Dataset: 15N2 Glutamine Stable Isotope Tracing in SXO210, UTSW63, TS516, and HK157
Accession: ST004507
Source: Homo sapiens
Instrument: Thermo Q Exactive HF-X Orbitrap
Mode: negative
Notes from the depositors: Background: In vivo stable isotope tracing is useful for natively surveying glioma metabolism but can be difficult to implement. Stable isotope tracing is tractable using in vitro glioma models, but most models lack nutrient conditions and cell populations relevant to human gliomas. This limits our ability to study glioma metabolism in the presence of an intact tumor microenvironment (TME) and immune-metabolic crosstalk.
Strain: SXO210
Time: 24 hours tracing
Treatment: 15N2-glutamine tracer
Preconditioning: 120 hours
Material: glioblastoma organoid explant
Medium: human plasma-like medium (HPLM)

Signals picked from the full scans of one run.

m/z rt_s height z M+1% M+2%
165.015 547 2.0e6 1 6 -
348.001 550 6.3e6 1 9 1
119.035 555 1.2e7 - - -
117.019 556 2.2e6 1 4 -
106.041 556 9.6e5 - - -
165.058 559 1.4e6 - - -
119.035 560 1.0e7 - - -
165.015 560 8.8e5 - - -
94.981 562 2.0e6 - - -
165.016 562 1.1e6 - - -
172.958 566 2.7e6 - - -
165.016 569 8.1e5 - - -
96.970 572 1.2e6 - - -
121.029 574 2.6e7 - - -
103.004 574 1.4e6 1 4 -
172.958 577 3.3e6 - - -
156.991 579 1.1e6 - - -
101.061 581 3.1e6 - - -
141.017 581 3.0e6 - - -
165.058 582 1.2e6 - - -
156.991 584 1.0e6 - - -
121.029 588 2.6e7 - - -
255.233 591 1.6e6 - - -
164.980 591 1.1e6 - - -
165.015 599 1.1e6 1 7 -
165.059 599 1.0e6 - - -
121.029 601 2.6e7 - - -
96.970 604 1.1e6 - - -
164.980 604 9.3e5 - - -
119.035 605 1.1e7 1 4 -
122.033 610 1.5e6 - - -
156.991 611 1.1e6 - - -
94.981 612 1.6e6 - - -
121.029 615 2.3e7 - - -
94.981 615 1.5e6 - - -
119.035 617 8.5e6 - - -
121.029 619 2.0e7 - - -
96.970 624 9.9e5 - - -
96.970 630 1.4e6 - - -
119.035 631 8.6e6 - - -
232.924 631 8.9e5 - - -
165.019 632 8.2e7 - - -
121.029 632 1.8e7 - - -
96.960 632 2.0e6 - - -
88.988 632 9.0e5 - - -
119.035 633 9.9e6 - - -
119.035 636 9.1e6 - - -
168.981 636 8.7e5 - - -
96.960 637 1.8e7 - - -
252.914 637 9.2e5 - - -
165.015 637 8.2e5 - - -
96.960 639 1.8e7 - - -
138.970 640 1.3e6 - - -
96.960 643 6.8e6 - - -
119.035 647 9.0e6 - - -
165.019 648 8.4e7 1 9 -
121.029 648 2.2e7 1 4 -
96.970 650 1.0e6 - - -
94.981 655 8.7e5 - - -
119.035 658 9.8e6 - - -
96.970 658 1.1e6 - - -
164.980 659 8.0e5 1 7 -
121.029 664 2.0e7 - - -
166.022 664 6.4e6 - - -
165.058 666 7.8e5 - - -
106.041 668 9.2e5 1 4 -
165.019 670 7.4e7 1 9 -
121.029 670 1.7e7 1 0 -
172.958 670 2.2e6 - - -
94.981 673 1.2e6 - - -
121.029 674 1.7e7 - - -
101.061 674 2.2e6 - - -
165.059 675 8.1e5 - - -
240.870 675 8.0e5 - - -
159.894 679 1.1e6 - - -
156.895 679 1.0e6 - - -
240.871 680 2.5e6 - - -
162.893 680 1.8e6 - - -
238.870 680 1.7e6 - - -
237.871 680 1.6e6 - - -
141.017 680 1.6e6 - - -
234.872 680 1.5e6 - - -
160.893 680 1.2e6 - - -
236.870 680 9.9e5 1 4 -
242.872 680 9.0e5 - - -
239.871 680 8.9e5 - - -
101.061 681 1.9e6 - - -
159.894 681 1.2e6 - - -
160.893 682 1.3e6 - - -
325.184 682 1.1e6 - - -
311.169 682 9.5e5 - - -
265.148 682 8.6e5 - - -
119.035 684 1.1e7 - - -
194.906 687 9.0e5 - - -
121.029 692 1.7e7 - - -
155.002 695 2.4e6 - - -
121.029 698 1.1e7 1 6 -
194.906 699 6.6e6 - - -
106.041 702 8.4e5 1 5 -
121.029 704 1.8e7 1 6 -
194.906 704 1.0e7 1 1 -
116.928 704 6.1e6 - - -
194.906 706 7.8e6 1 1 -
165.019 707 8.5e7 - - -
116.928 708 5.8e6 - - -
101.061 708 1.4e6 - - -
194.906 717 9.8e6 - - -
134.895 719 9.2e5 - - -
121.029 721 1.5e7 - - -
134.895 721 1.1e7 - - -
96.970 721 3.8e6 - - -
136.891 721 3.5e6 - - -
135.895 721 9.7e5 - - -
194.906 722 9.3e6 - - -
116.928 725 8.1e6 - - -
165.058 726 9.6e5 - - -
116.928 728 1.0e7 - - -
172.958 728 2.0e6 - - -
165.019 732 1.1e8 - - -
194.906 732 9.1e6 1 1 4
121.029 733 3.1e7 - - -
94.981 733 2.3e6 - - -
121.029 735 2.0e7 - - -
141.017 738 3.2e6 - - -
136.891 738 2.7e6 - - -
156.991 738 1.3e6 - - -
135.895 738 8.3e5 - - -
194.906 739 2.8e7 - - -
116.928 739 1.8e7 - - -
272.883 739 7.2e6 - - -
195.906 739 4.4e6 - - -
264.944 739 3.4e6 1 6 -
273.883 739 1.4e6 1 9 -
350.860 739 9.3e5 - - -
114.934 739 8.9e5 - - -
164.979 739 8.6e5 - - -
216.853 739 8.0e5 - - -
294.831 739 7.9e5 1 26 -
194.906 741 1.6e7 - - -
117.929 741 1.9e6 1 7 -
121.029 742 2.6e7 - - -
134.894 742 4.1e6 - - -
141.017 742 3.1e6 - - -
192.911 742 1.4e6 - - -
165.059 742 1.1e6 - - -
165.015 742 7.7e5 - - -
116.928 746 1.5e7 - - -
116.929 748 7.8e6 - - -
165.019 749 1.1e8 - - -
121.029 749 2.3e7 - - -
194.906 749 1.8e7 - - -
165.019 755 1.3e8 - - -
119.035 755 1.2e7 - - -
94.981 757 2.2e6 - - -
165.058 758 1.1e6 - - -
121.029 761 2.8e7 - - -
141.017 761 3.5e6 - - -
165.059 762 1.2e6 - - -
101.061 764 2.6e6 - - -
165.015 764 8.2e5 1 12 -
141.017 765 3.5e6 - - -
94.981 765 2.3e6 - - -
165.015 767 8.9e5 1 11 -
121.029 770 3.6e7 1 0 -
165.019 775 1.6e8 1 9 1
194.906 775 1.0e7 1 1 -
155.002 775 5.3e6 - - -
172.958 775 3.0e6 - - -
141.017 776 3.6e6 - - -
99.006 776 9.2e5 - - -
121.029 777 3.7e7 1 6 -
179.014 781 2.0e6 - - -
94.981 782 2.3e6 - - -
119.035 783 1.0e7 - - -
165.059 784 1.0e6 - - -
164.980 786 1.1e6 1 8 -
194.906 787 7.1e6 - - -
137.003 787 1.6e6 - - -
96.970 787 1.3e6 - - -
165.019 789 1.1e8 1 0 -
141.017 789 3.6e6 - - -
172.958 789 2.8e6 - - -
141.017 792 3.5e6 - - -
179.014 796 2.3e6 - - -
165.058 797 1.2e6 1 10 -
116.928 799 3.0e6 - - -
119.035 800 1.3e7 - - -
137.003 800 1.8e6 1 3 -
165.059 804 1.2e6 - - -
119.035 805 1.0e7 - - -
101.061 805 2.4e6 - - -
172.958 806 2.7e6 - - -
122.033 806 1.8e6 - - -
135.945 807 8.0e5 - - -
119.035 808 1.0e7 - - -
164.980 809 1.2e6 1 9 -
165.058 809 1.0e6 - - -
121.029 812 2.8e7 - - -
165.016 812 1.0e6 - - -
283.264 813 8.4e5 - - -
